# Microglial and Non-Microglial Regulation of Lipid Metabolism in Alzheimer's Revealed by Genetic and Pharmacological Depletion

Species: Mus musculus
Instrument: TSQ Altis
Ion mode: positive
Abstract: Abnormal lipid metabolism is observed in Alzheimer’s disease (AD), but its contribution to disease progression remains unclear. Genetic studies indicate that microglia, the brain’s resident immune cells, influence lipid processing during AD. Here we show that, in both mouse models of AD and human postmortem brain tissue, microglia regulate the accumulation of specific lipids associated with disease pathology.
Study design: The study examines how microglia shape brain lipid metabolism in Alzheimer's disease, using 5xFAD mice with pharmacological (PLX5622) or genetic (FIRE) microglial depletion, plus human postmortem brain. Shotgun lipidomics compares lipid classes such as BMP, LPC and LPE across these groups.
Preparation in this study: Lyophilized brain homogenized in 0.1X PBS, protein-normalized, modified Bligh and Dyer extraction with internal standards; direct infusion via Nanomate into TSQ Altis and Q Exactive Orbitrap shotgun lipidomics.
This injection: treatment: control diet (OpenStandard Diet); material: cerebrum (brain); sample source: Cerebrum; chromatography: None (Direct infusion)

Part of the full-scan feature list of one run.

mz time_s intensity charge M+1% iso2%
945.3 32 1.9e5 - - -
558.8 32 1.8e5 - - -
938.7 32 1.6e5 - - -
901.1 32 1.4e5 - - -
650.2 32 1.4e5 - - -
880.9 32 1.3e5 - - -
699.5 33 3.4e5 - - -
698.6 33 3.0e5 - - -
554.9 33 2.3e5 - - -
628.4 34 4.1e5 - - -
629.9 34 3.8e5 - - -
913.4 34 2.4e5 - - -
619.7 34 2.4e5 - - -
621.8 34 2.4e5 - - -
905.3 34 2.1e5 - - -
985.8 34 1.9e5 - - -
922.1 34 1.6e5 - - -
958.2 34 1.6e5 - - -
926.8 34 1.6e5 - - -
852.0 34 1.4e5 - - -
915.4 35 4.9e5 - - -
808.7 35 4.6e5 - - -
914.1 35 3.9e5 - - -
726.6 35 2.2e5 1 73 -
933.6 35 1.7e5 - - -
704.8 35 1.7e5 - - -
946.3 35 1.6e5 - - -
978.5 35 1.5e5 - - -
627.4 36 5.8e5 - - -
626.4 36 4.8e5 - - -
974.7 36 2.8e5 - - -
729.2 36 2.7e5 - - -
878.6 36 2.6e5 - - -
967.6 36 1.5e5 - - -
875.1 36 1.3e5 - - -
982.0 36 1.2e5 - - -
972.5 37 3.2e5 1 57 -
860.7 37 3.0e5 - - -
909.9 37 1.8e5 - - -
720.5 37 1.8e5 - - -
963.9 37 1.7e5 - - -
928.2 37 1.7e5 - - -
977.6 37 1.3e5 - - -
829.7 38 3.1e5 - - -
748.1 38 3.0e5 - - -
911.6 38 1.8e5 - - -
953.3 38 1.6e5 - - -
892.9 38 1.5e5 - - -
933.2 38 1.4e5 - - -
899.6 39 2.8e5 - - -
916.6 39 2.1e5 - - -
690.4 39 2.0e5 - - -
925.5 39 1.7e5 - - -
712.2 39 1.7e5 - - -
987.0 39 1.5e5 - - -
998.5 39 1.4e5 - - -
872.1 39 1.4e5 - - -
732.5 40 7.5e5 - - -
653.7 40 3.2e5 - - -
677.1 40 2.8e5 - - -
671.6 40 2.5e5 - - -
880.0 40 2.5e5 - - -
690.6 40 2.4e5 - - -
610.8 40 2.2e5 - - -
869.5 40 2.0e5 - - -
640.3 40 1.9e5 - - -
956.0 40 1.8e5 - - -
921.8 40 1.6e5 - - -
947.2 40 1.5e5 - - -
973.2 40 1.5e5 - - -
966.2 40 1.4e5 - - -
719.0 41 2.0e5 - - -
978.9 41 1.8e5 - - -
903.1 41 1.7e5 - - -
891.3 41 1.5e5 - - -
907.2 41 1.5e5 - - -
981.1 41 1.4e5 - - -
862.0 41 1.4e5 - - -
939.3 41 1.4e5 - - -
721.0 42 2.7e5 - - -
534.6 42 2.4e5 - - -
570.4 42 2.4e5 - - -
932.7 42 2.2e5 - - -
652.9 42 2.0e5 - - -
890.6 42 1.9e5 - - -
929.4 42 1.9e5 - - -
932.4 42 1.9e5 - - -
748.9 42 1.8e5 - - -
592.5 42 1.7e5 - - -
949.8 42 1.7e5 - - -
557.7 42 1.5e5 - - -
721.6 43 3.0e5 - - -
897.4 43 2.2e5 - - -
686.1 43 2.0e5 - - -
963.4 43 1.7e5 - - -
934.1 43 1.5e5 - - -
978.0 43 1.4e5 - - -
997.8 44 6.3e5 - - -
996.9 44 4.5e5 - - -
859.6 44 2.9e5 - - -
663.5 44 2.4e5 - - -
582.4 44 2.4e5 - - -
728.6 44 2.0e5 - - -
608.4 44 1.7e5 - - -
651.0 44 1.5e5 - - -
923.2 44 1.5e5 - - -
991.8 44 1.5e5 - - -
906.6 45 3.1e5 - - -
857.1 45 2.5e5 - - -
623.0 45 2.3e5 - - -
639.7 45 1.9e5 - - -
996.1 45 1.6e5 - - -
926.5 45 1.6e5 - - -
937.2 45 1.4e5 - - -
856.7 46 2.9e5 - - -
724.9 46 2.9e5 - - -
671.3 46 2.2e5 - - -
928.7 46 1.8e5 - - -
891.7 46 1.7e5 - - -
993.7 46 1.6e5 - - -
628.7 46 1.5e5 - - -
658.2 46 1.5e5 - - -
777.6 47 6.6e5 - - -
721.3 47 3.4e5 - - -
607.4 47 2.4e5 - - -
686.8 47 2.1e5 - - -
887.9 47 1.9e5 - - -
895.5 47 1.8e5 - - -
638.9 47 1.6e5 - - -
950.7 47 1.4e5 - - -
882.9 47 1.3e5 - - -
908.9 47 1.3e5 - - -
719.5 48 8.3e5 1 39 -
885.5 48 3.0e5 - - -
608.9 48 2.2e5 - - -
945.9 48 2.1e5 - - -
637.6 48 2.1e5 - - -
896.7 48 2.0e5 - - -
976.7 48 1.7e5 - - -
953.7 48 1.7e5 - - -
730.1 48 1.5e5 - - -
666.8 48 1.3e5 - - -
647.1 49 4.4e5 - - -
748.1 49 3.2e5 - - -
649.5 49 2.9e5 - - -
540.9 49 2.3e5 - - -
954.7 49 2.2e5 - - -
556.5 49 1.8e5 - - -
936.6 49 1.7e5 - - -
536.9 49 1.6e5 - - -
565.7 49 1.5e5 - - -
867.7 50 6.2e5 1 36 30
611.3 50 5.8e5 - - -
866.6 50 2.6e5 - - -
763.1 50 2.6e5 - - -
616.9 50 2.3e5 - - -
925.8 50 2.2e5 - - -
856.1 50 1.7e5 - - -
880.3 50 1.6e5 1 74 -
599.7 51 4.1e5 - - -
955.5 51 2.7e5 - - -
721.6 51 2.6e5 - - -
562.6 51 2.5e5 - - -
709.3 51 2.5e5 - - -
911.7 51 1.8e5 - - -
891.9 51 1.7e5 - - -
910.7 51 1.6e5 - - -
936.0 51 1.6e5 - - -
922.7 51 1.5e5 - - -
906.4 51 1.4e5 - - -
711.5 52 4.3e5 - - -
731.7 52 3.4e5 - - -
543.6 52 2.9e5 - - -
671.6 52 2.7e5 - - -
639.4 52 2.6e5 - - -
843.1 52 2.4e5 - - -
885.8 52 2.3e5 - - -
864.6 52 2.1e5 - - -
637.0 52 2.0e5 - - -
998.1 52 1.9e5 - - -
592.1 52 1.8e5 - - -
977.6 52 1.8e5 - - -
858.8 52 1.8e5 - - -
900.8 52 1.6e5 - - -
960.6 52 1.6e5 - - -
979.7 52 1.5e5 1 82 -
959.7 52 1.5e5 - - -
946.8 52 1.4e5 - - -
738.6 53 1.6e6 - - -
571.4 53 4.8e5 - - -
686.4 53 2.0e5 - - -
636.0 53 1.9e5 - - -
715.0 53 1.8e5 - - -
917.3 53 1.7e5 - - -
995.6 53 1.7e5 - - -
891.3 53 1.5e5 - - -
582.9 54 3.3e5 - - -
595.8 54 2.8e5 - - -
881.3 54 1.9e5 - - -
625.8 54 1.9e5 - - -
